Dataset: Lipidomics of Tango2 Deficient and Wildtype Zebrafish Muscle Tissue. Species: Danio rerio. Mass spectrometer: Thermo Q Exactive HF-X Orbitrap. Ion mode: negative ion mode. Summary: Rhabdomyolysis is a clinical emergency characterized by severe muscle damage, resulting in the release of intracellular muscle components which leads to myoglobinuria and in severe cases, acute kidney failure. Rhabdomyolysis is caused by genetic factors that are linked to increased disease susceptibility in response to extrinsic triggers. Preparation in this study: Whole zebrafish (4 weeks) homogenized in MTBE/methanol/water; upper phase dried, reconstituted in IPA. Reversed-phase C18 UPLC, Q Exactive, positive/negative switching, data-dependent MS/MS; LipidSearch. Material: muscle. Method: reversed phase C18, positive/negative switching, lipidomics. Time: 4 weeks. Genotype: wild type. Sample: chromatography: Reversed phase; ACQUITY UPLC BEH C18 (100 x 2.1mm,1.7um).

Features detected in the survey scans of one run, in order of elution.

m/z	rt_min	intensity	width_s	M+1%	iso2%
221.8424	12.54	4.1e5	16	-	-
758.3711	12.54	3.3e5	5	-	-
521.0219	12.54	3.2e5	19	-	-
730.5787	12.57	2.0e6	7	44	-
831.7030	12.57	1.6e6	5	-	-
884.7251	12.57	7.7e5	9	-	-
784.3869	12.57	7.0e5	7	-	-
998.7544	12.57	5.7e5	8	-	-
716.6221	12.57	5.6e5	12	-	-
782.3912	12.57	5.2e5	7	-	-
791.7890	12.57	4.3e5	19	-	-
257.8193	12.57	3.8e5	17	-	-
1092.7673	12.59	2.4e6	5	76	-
832.6483	12.59	2.4e6	7	54	38
948.6835	12.59	2.0e6	11	59	-
688.6040	12.59	1.5e6	8	43	-
938.6874	12.59	1.5e6	7	-	-
920.6916	12.59	9.7e5	5	-	-
801.7727	12.59	9.6e5	17	55	-
1032.7451	12.59	7.6e5	7	-	-
812.6216	12.59	4.9e5	12	-	-
700.6384	12.59	3.4e5	11	-	-
281.2490	12.59	2.9e5	5	-	-
451.0185	12.59	2.8e5	21	-	-
698.6320	12.61	2.5e6	13	-	-
758.6071	12.61	1.8e6	9	52	-
535.5471	12.61	1.8e6	8	45	-
878.6427	12.61	1.5e6	7	-	-
879.6434	12.61	1.3e6	7	-	-
956.6608	12.61	7.7e5	7	-	-
863.5551	12.61	7.4e5	15	-	-
676.6277	12.61	4.6e5	5	-	-
823.6755	12.61	4.4e5	5	-	-
607.6053	12.61	4.3e5	23	-	-
634.6191	12.61	3.6e5	7	-	-
581.5284	12.61	2.5e5	13	-	-
921.7016	12.63	2.4e6	7	46	-
880.6837	12.63	2.1e6	8	58	18
1018.7447	12.63	2.0e6	7	-	-
845.7985	12.63	1.3e6	19	60	-
1008.7167	12.63	9.7e5	5	-	-
907.6260	12.63	9.3e5	7	-	-
883.6931	12.63	7.7e5	7	-	-
784.6214	12.63	6.4e5	12	-	-
889.8656	12.63	4.3e5	5	-	-
704.7015	12.63	3.9e5	7	-	-
834.8047	12.63	3.1e5	15	-	-
680.0291	12.63	3.0e5	9	-	-
339.2003	12.63	2.9e5	29	-	-
787.6719	12.66	2.7e6	7	47	-
690.6064	12.66	1.6e6	8	33	-
848.6973	12.66	1.5e6	7	-	-
898.7009	12.66	1.3e6	7	80	-
644.6001	12.66	9.1e5	7	-	-
875.6802	12.66	8.9e5	9	-	-
953.6962	12.66	7.4e5	5	-	-
1035.7350	12.66	4.3e5	7	-	-
732.5906	12.66	3.9e5	8	-	-
814.6803	12.68	3.1e6	13	49	14
966.7208	12.68	2.0e6	9	64	22
861.6194	12.68	2.8e5	15	-	-
718.6133	12.70	3.4e6	7	50	44
650.6110	12.70	2.2e6	12	43	-
842.7130	12.70	2.0e6	7	42	-
771.4823	12.70	1.7e6	8	65	70
664.6268	12.70	1.6e6	7	54	-
745.6373	12.70	8.4e5	9	-	-
990.7221	12.70	7.8e5	7	-	-
879.5969	12.70	6.4e5	16	-	-
796.6296	12.70	5.0e5	11	-	-
961.8839	12.70	4.2e5	22	86	-
608.6042	12.70	3.9e5	11	-	-
864.6562	12.72	3.5e6	8	49	-
927.6818	12.72	2.8e6	8	65	-
1674.3899	12.72	2.4e6	5	-	-
728.6436	12.72	2.1e6	7	47	-
911.7062	12.72	1.9e6	5	-	-
709.6133	12.72	1.8e6	7	43	-
708.6525	12.72	1.8e6	11	51	-
878.6870	12.72	1.6e6	8	-	-
875.5979	12.72	1.5e6	7	55	-
699.6367	12.72	1.4e6	13	-	-
390.3751	12.72	1.4e6	7	-	-
1687.3796	12.72	1.3e6	5	145	-
862.6110	12.72	1.3e6	15	44	-
759.7617	12.72	1.3e6	8	-	-
973.6714	12.72	1.1e6	11	59	-
1046.6288	12.72	1.0e6	7	-	-
873.8312	12.72	8.0e5	44	-	-
915.5730	12.72	6.7e5	8	-	-
863.5021	12.72	6.3e5	15	-	-
917.6520	12.72	5.7e5	5	-	-
931.8722	12.72	5.6e5	38	-	-
616.6061	12.72	5.3e5	8	-	-
806.5969	12.72	5.2e5	11	-	-
1730.3843	12.72	4.6e5	7	-	-
598.5962	12.72	4.6e5	5	-	-
777.5609	12.72	4.1e5	13	-	-
218.9800	12.72	3.0e5	27	-	-
808.5133	12.72	2.9e5	13	-	-
